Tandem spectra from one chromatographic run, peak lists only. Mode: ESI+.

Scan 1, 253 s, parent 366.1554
major (>33%): m/z 274.108	316.118	334.128	366.154
moderate (8-33%): m/z 242.081	288.123	302.102	348.145	349.137
minor (<8%): m/z 256.096	284.089	330.135	331.118	348.182

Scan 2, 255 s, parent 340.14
major (>33%): m/z 248.092	266.102	340.140
moderate (8-33%): m/z 162.091	166.123	206.081	262.108	276.124	280.118	290.103	305.138	308.113	322.129	323.152

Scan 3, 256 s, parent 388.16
major (>33%): m/z 87.044
moderate (8-33%): m/z 89.060	113.060	131.070	219.123
minor (<8%): m/z 175.097	307.177	353.123

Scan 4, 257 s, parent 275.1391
major (>33%): m/z 275.139
moderate (8-33%): m/z 122.060	133.101	159.117	161.097	187.112	188.107	204.139	229.086	230.118
minor (<8%): m/z 97.065	105.070	109.065	151.075

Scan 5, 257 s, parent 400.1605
major (>33%): m/z 262.108	318.097	319.118	336.108	337.128	347.112	347.150	350.124	365.123	365.161	368.134	383.131
moderate (8-33%): m/z 301.107	322.129

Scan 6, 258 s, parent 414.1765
major (>33%): m/z 273.112	315.122	333.134	351.144	361.128	379.139	397.151
moderate (8-33%): m/z 287.128	301.107	319.118	333.096	343.118	361.166	379.100

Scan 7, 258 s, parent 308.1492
major (>33%): m/z 290.139	308.149
moderate (8-33%): m/z 230.118	262.144	276.123
minor (<8%): m/z 202.123	258.112

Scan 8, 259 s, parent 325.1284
major (>33%): m/z 75.044	89.060	99.081	115.075	133.086	201.091	215.107	261.113	307.120
moderate (8-33%): m/z 81.070	97.065	113.060	173.096	219.100

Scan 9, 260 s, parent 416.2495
major (>33%): m/z 89.060	117.055
moderate (8-33%): m/z 133.086	161.081
minor (<8%): m/z 177.112	399.221

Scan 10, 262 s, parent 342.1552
major (>33%): m/z 236.128	261.113	264.123	279.123	289.107	292.118	307.118	310.128	325.129
moderate (8-33%): m/z 133.086	220.134	247.097	289.143	324.146

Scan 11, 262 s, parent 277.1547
major (>33%): m/z 130.086	157.076	232.134	277.155
moderate (8-33%): m/z 120.081	129.052	130.065	158.060	175.087	190.123	217.099	235.109	259.107
minor (<8%): m/z 259.142

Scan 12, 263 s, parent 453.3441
major (>33%): m/z 114.091	209.165	322.249	435.333	453.344
moderate (8-33%): m/z 96.081	226.192	228.160
minor (<8%): m/z 113.107	227.176	339.275	340.260

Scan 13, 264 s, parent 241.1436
major (>33%): m/z 101.023	123.117	223.133	241.144
moderate (8-33%): m/z 85.029	107.086	109.065	121.065	121.101	125.096	165.091	167.070
minor (<8%): m/z 149.060	181.086

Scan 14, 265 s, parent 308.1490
major (>33%): m/z 290.139	308.149
moderate (8-33%): m/z 230.118	262.144	276.122
minor (<8%): m/z 202.122	248.128	258.110	290.105	290.174

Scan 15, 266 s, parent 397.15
major (>33%): m/z 175.076	227.107	245.117	255.102	273.113	287.128	301.108	315.123	319.119	333.135	351.146	361.130	365.133	379.139

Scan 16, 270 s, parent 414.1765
major (>33%): m/z 89.060	114.091	132.102	176.128	287.128	315.123	319.118	333.133	351.145	361.128	379.139	397.150
moderate (8-33%): m/z 301.107	361.166

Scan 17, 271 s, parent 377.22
major (>33%): m/z 95.049	105.070	109.064	119.086	121.065	133.101	169.101	253.125	313.144	331.155	341.140	345.145	359.118	359.158

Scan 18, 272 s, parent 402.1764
major (>33%): m/z 261.112	275.128	289.107	303.123	307.118	321.134	331.118	335.112	339.144	349.128	353.123	367.101	367.139	385.150

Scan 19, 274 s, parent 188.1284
major (>33%): m/z 83.086	111.081	128.107	139.076	156.102	174.113
moderate (8-33%): m/z 86.097	138.091	157.086
minor (<8%): m/z 93.070	95.086	110.097	129.091	143.107

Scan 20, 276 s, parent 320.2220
major (>33%): m/z 320.222
moderate (8-33%): m/z 260.201	278.211
minor (<8%): m/z 93.070	95.086	107.085	110.097	119.086	133.101	145.102	242.191	261.124	302.141	302.211

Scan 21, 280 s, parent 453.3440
major (>33%): m/z 435.333	453.344
moderate (8-33%): m/z 100.112	182.154	209.165	210.149	226.192	336.228
minor (<8%): m/z 83.086	111.044	128.071	139.087	228.160	326.280

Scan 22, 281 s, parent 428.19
major (>33%): m/z 301.107	315.123	329.138	333.133	347.112	347.150	357.133	365.123	365.161	375.144	393.116	393.156	411.174	428.196

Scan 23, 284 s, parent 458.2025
major (>33%): m/z 89.060	99.044	257.118	299.128	327.123	331.118	345.134	359.150	377.118	377.164	395.129	405.158	423.125	423.173

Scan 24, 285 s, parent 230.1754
major (>33%): m/z 174.113	230.175
moderate (8-33%): m/z 112.112	130.123

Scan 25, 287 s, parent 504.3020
major (>33%): m/z 89.060	117.055	133.086
moderate (8-33%): m/z 161.081	177.112
minor (<8%): m/z 87.044

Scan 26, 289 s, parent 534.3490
major (>33%): m/z 89.060	103.076	133.086	147.102
moderate (8-33%): m/z 87.044	177.112	517.323

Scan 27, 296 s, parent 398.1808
major (>33%): m/z 99.044
moderate (8-33%): m/z 89.060	317.139	345.134	363.145	381.156
minor (<8%): m/z 133.086	257.118	271.133	299.128	303.123	335.150	345.171	398.183

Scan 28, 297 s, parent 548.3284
major (>33%): m/z 89.060	117.055
moderate (8-33%): m/z 133.086	161.081
minor (<8%): m/z 87.044	177.112

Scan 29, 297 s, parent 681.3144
major (>33%): m/z 269.129	317.113	599.251	617.263
moderate (8-33%): m/z 138.091	162.055	257.129	283.145	285.123	299.105	301.155	305.149	587.251	589.265

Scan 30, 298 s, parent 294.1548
major (>33%): m/z 87.044	105.055	155.070	173.081
moderate (8-33%): m/z 191.092
minor (<8%): m/z 259.118	276.123

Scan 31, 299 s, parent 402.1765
major (>33%): m/z 261.113	275.128	289.107	303.123	307.118	321.134	335.112	339.144	349.128	349.166	353.124	367.139	385.148
moderate (8-33%): m/z 243.103

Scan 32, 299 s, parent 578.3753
major (>33%): m/z 89.060	103.076	133.086	147.102
moderate (8-33%): m/z 87.044	177.113
minor (<8%): m/z 117.091	131.071	561.352

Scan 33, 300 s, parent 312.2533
major (>33%): m/z 186.149	276.232	294.243
moderate (8-33%): m/z 168.139	312.252
minor (<8%): m/z 138.128	294.134

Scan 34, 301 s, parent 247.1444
major (>33%): m/z 202.123	230.118	247.145
moderate (8-33%): m/z 174.092	174.128	212.107
minor (<8%): m/z 131.085	147.055	159.117	176.107	187.112	188.107

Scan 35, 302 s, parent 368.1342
major (>33%): m/z 262.108	318.098	336.108	368.135
moderate (8-33%): m/z 111.044	204.102	246.112	287.128	292.118	305.139	308.113	315.159	333.133	351.145

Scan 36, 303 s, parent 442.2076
major (>33%): m/z 257.118	315.122	329.139	343.155	347.147	361.128	361.166	371.148	389.122	389.160	407.133	407.179	425.133	442.213

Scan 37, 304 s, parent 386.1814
major (>33%): m/z 89.060	287.129	305.139	323.150	333.134	351.146	369.156
moderate (8-33%): m/z 133.086	245.117	259.134	273.113	291.124	319.119	333.171

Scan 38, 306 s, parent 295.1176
major (>33%): m/z 161.096	175.076	175.112	189.091	203.107	217.086	217.122	231.102	231.138	249.111	259.133	277.108	277.144	295.117

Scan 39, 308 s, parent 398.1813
major (>33%): m/z 317.138	335.149	345.133	363.144	381.155
moderate (8-33%): m/z 257.118	271.133	289.143	299.128	303.122	345.170	349.129	363.182	398.184

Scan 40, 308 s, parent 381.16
major (>33%): m/z 299.128	303.125	317.139	335.150	345.134	349.138	363.147	381.156
moderate (8-33%): m/z 173.096	215.108	229.122	257.117	271.133	285.112

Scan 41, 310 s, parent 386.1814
major (>33%): m/z 273.113	287.129	291.124	305.139	323.150	333.134	351.145	369.156
moderate (8-33%): m/z 245.118	259.134	319.119	333.171	337.129	351.182

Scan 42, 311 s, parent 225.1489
major (>33%): m/z 85.029	99.044	123.117	207.138
moderate (8-33%): m/z 107.086	109.065	121.101	123.081	125.096	149.096	151.076	167.107	183.138	225.148

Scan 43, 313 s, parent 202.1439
major (>33%): m/z 142.123	170.118
minor (<8%): m/z 125.060

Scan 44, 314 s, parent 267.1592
major (>33%): m/z 209.118	249.149	267.159
moderate (8-33%): m/z 107.086	119.086	121.101	123.081	147.081	149.096	161.096	167.107	189.127	191.107	231.138

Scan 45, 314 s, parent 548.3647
major (>33%): m/z 89.060	99.081	133.086
moderate (8-33%): m/z 81.070	87.044	143.107	177.112	187.133	531.338
minor (<8%): m/z 107.070	239.149	283.175

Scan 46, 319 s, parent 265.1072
major (>33%): m/z 149.024
moderate (8-33%): m/z 207.065	265.107
minor (<8%): m/z 161.060	233.094

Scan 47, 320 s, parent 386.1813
major (>33%): m/z 273.112	291.122	305.138	323.149	333.133	351.144	369.154
moderate (8-33%): m/z 245.118	259.134	277.143	287.127	319.117	333.170	337.128

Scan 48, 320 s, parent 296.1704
major (>33%): m/z 101.060	117.055
moderate (8-33%): m/z 161.081

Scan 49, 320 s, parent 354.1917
major (>33%): m/z 301.143	319.154	337.165
moderate (8-33%): m/z 173.096	255.138	259.133	273.149	275.164	304.119	319.118	322.129	336.146	337.128	354.195

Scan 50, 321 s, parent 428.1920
major (>33%): m/z 269.117	287.128	315.122	329.139	333.133	347.149	361.129	365.160	375.143	393.155	411.166
moderate (8-33%): m/z 273.112	301.143	351.144

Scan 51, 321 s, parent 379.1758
major (>33%): m/z 157.101	213.128	227.107	241.123	255.138	297.148	301.144	315.124	315.160	333.167	343.155	361.128	361.167	379.177

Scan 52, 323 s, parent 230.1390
major (>33%): m/z 129.055	170.118	198.113	230.139
moderate (8-33%): m/z 110.097
minor (<8%): m/z 99.044	107.086	110.060	142.087	142.123	157.050	195.102	213.113

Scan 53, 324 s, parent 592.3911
major (>33%): m/z 89.060	133.086
moderate (8-33%): m/z 81.070	87.044	99.081	143.107	177.112	187.133	575.364
minor (<8%): m/z 131.070	195.123	231.159	239.149

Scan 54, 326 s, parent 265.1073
major (>33%): m/z 149.024	207.065
moderate (8-33%): m/z 265.107
minor (<8%): m/z 145.101	159.081	159.117	161.060	191.027	205.085	205.122	247.132

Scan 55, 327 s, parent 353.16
major (>33%): m/z 145.101	173.096	187.112	215.107	229.122	257.118	271.133	275.129	289.144	307.154	317.139	335.150	335.220	353.159

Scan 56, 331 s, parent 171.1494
major (>33%): m/z 89.071	171.149
moderate (8-33%): m/z 83.086

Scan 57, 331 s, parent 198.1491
major (>33%): m/z 180.139	198.149
moderate (8-33%): m/z 152.144
minor (<8%): m/z 109.101	110.097	136.022	138.092	179.994

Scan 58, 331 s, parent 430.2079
major (>33%): m/z 289.143	303.123	317.139	331.155	335.112	335.149	349.128	349.165	353.124	363.146	377.162	381.158	395.132	395.171

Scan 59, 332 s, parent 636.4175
major (>33%): m/z 89.060	133.086
moderate (8-33%): m/z 81.070	87.044	99.081	143.107	177.112	187.133
minor (<8%): m/z 131.070	231.159	619.391

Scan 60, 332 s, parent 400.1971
major (>33%): m/z 287.129	301.144	305.139	319.155	333.134	337.129	337.166	347.150	365.123	365.161	383.174
moderate (8-33%): m/z 273.149	323.150	351.145

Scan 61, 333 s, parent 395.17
major (>33%): m/z 225.129	229.122	243.138	253.123	271.133	285.149	299.128	313.143	317.139	331.155	359.150	363.149	377.161	395.170

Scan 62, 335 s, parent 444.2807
major (>33%): m/z 89.060	99.080	117.055	133.086
moderate (8-33%): m/z 81.070	87.044	104.107	177.112	349.128	363.144	391.182	409.142	427.253
minor (<8%): m/z 195.123

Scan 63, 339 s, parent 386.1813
major (>33%): m/z 273.112	291.123	305.138	319.118	323.149	333.133	337.128	351.144	369.155
moderate (8-33%): m/z 101.060	245.118	287.128	333.170	351.181

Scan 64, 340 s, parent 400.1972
major (>33%): m/z 287.128	301.144	305.139	319.155	333.134	347.150	351.145	365.161	383.174
moderate (8-33%): m/z 89.060	215.168	259.132	337.166	365.123

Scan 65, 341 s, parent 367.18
major (>33%): m/z 159.117	187.112	201.127	215.107	229.122	243.138	271.133	275.128	289.144	303.159	331.154	349.127	349.166	367.176

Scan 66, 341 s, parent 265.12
major (>33%): m/z 131.107	145.101	159.081	159.117	163.087	173.096	187.112	201.128	205.086	205.122	208.085	219.102	219.138	247.133

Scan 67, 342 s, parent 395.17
major (>33%): m/z 109.065	229.122	253.123	257.117	271.133	285.148	299.128	313.143	317.139	331.154	359.149	363.151	377.159	395.169

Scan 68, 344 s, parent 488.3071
major (>33%): m/z 89.060	117.055	133.086
moderate (8-33%): m/z 87.044	99.081	177.112	471.280
minor (<8%): m/z 81.070	143.107	161.081	179.092	195.123	231.159

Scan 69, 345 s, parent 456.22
major (>33%): m/z 209.201	210.205	315.122	343.120	343.152	357.170	361.128	375.141	375.186	403.128	403.181	421.141	421.191	439.151

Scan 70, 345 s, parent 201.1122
major (>33%): m/z 123.081	151.076
moderate (8-33%): m/z 81.070	95.086	105.070
minor (<8%): m/z 79.054	133.065	141.091	169.086	183.102

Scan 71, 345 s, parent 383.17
major (>33%): m/z 173.096	189.091	241.123	245.117	259.133	287.128	301.143	305.138	319.155	333.134	347.149	348.153	365.160	383.171

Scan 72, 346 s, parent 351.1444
major (>33%): m/z 157.102	259.132	287.129	305.139	315.159	333.133	333.171	351.143
moderate (8-33%): m/z 119.086	145.101	231.102	245.117	273.113	287.164

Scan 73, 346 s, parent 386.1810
major (>33%): m/z 101.060	117.055	190.159	245.117	273.112	287.127	291.122	305.138	319.117	323.148	333.133	337.128	351.143	369.154

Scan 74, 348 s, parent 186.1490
major (>33%): m/z 95.086	109.101	119.086	137.096	154.123	186.149
moderate (8-33%): m/z 91.054	93.070	134.096	136.112
minor (<8%): m/z 79.054	81.070	100.076	112.112

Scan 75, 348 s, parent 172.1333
major (>33%): m/z 109.101
moderate (8-33%): m/z 119.086	155.107
minor (<8%): m/z 81.070	83.086	95.086	111.080	137.096

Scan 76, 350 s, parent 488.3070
major (>33%): m/z 89.060	117.055	133.086
moderate (8-33%): m/z 81.070	87.044	99.081	143.107	177.113	187.133	231.159	471.281
minor (<8%): m/z 375.144	393.157	447.347

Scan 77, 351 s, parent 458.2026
major (>33%): m/z 89.060	103.076	115.075	117.055	131.070	133.086	345.134	377.160	391.138	405.148	423.164
moderate (8-33%): m/z 147.102	363.144	409.151

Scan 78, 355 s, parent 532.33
major (>33%): m/z 89.060	99.081	117.055	133.086
moderate (8-33%): m/z 81.070	87.044	143.107	171.102	177.113	187.133	515.307
minor (<8%): m/z 85.065	113.096	161.081

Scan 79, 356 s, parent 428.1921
major (>33%): m/z 101.060	117.055
moderate (8-33%): m/z 87.044	89.060	161.081	287.129	315.123	333.133	347.149	361.128	375.144	393.152	411.165
minor (<8%): m/z 365.160

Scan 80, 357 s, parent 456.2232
major (>33%): m/z 283.133	343.155	357.171	361.129	361.166	375.140	375.185	389.165	393.153	403.180	407.126	421.148	421.189	439.149

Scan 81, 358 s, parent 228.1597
major (>33%): m/z 178.123	196.133

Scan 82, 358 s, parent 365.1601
major (>33%): m/z 99.044	301.144	333.141	347.149	365.159
moderate (8-33%): m/z 171.117	199.112	241.122	255.138	259.132	287.128	305.139	319.154	329.138

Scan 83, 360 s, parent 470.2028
major (>33%): m/z 283.133	297.112	329.139	357.133	371.187	375.142	389.159	403.135	407.172	417.144	417.202	421.147	435.160	453.175

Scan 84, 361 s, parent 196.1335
major (>33%): m/z 178.123	196.133
moderate (8-33%): m/z 150.091	164.107

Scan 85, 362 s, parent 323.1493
major (>33%): m/z 305.139	323.149
moderate (8-33%): m/z 109.065	171.117	175.112	199.112	203.107	217.122	231.101	231.138	245.118	259.133	277.144	287.164

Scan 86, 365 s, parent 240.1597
major (>33%): m/z 176.107	208.133
moderate (8-33%): m/z 136.076	165.128	191.107	240.158
minor (<8%): m/z 110.060	113.096	133.101	184.097

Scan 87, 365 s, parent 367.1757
major (>33%): m/z 145.101	173.096	187.112	201.091	215.107	229.123	243.138	271.133	285.149	289.143	303.159	331.154	349.165	367.175

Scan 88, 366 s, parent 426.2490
major (>33%): m/z 96.081	99.044	391.176	408.239	426.253
moderate (8-33%): m/z 94.065	97.065	114.092	173.081	184.097	231.139	345.170	373.165	391.137

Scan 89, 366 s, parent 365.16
major (>33%): m/z 99.044	117.055	227.107	241.122	255.138	259.133	273.149	287.129	301.144	319.155	347.150	365.159
moderate (8-33%): m/z 329.176	333.139

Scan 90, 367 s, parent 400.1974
major (>33%): m/z 233.117	241.123	273.149	287.128	301.144	305.138	315.159	319.154	333.133	347.149	347.186	351.144	365.160	383.172

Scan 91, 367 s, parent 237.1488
major (>33%): m/z 237.149
moderate (8-33%): m/z 159.117	163.076	177.128	181.086	219.138
minor (<8%): m/z 93.070	109.065	119.086	121.065	131.086	135.081	137.060	177.091

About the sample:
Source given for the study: Coral reef
Material: seawater exudate (dissolved organic matter)
Setting: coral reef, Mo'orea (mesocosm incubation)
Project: IIN - Coral Reef Metabolites Moorea
Tags: GNPS, iin, coral reef, Moorea
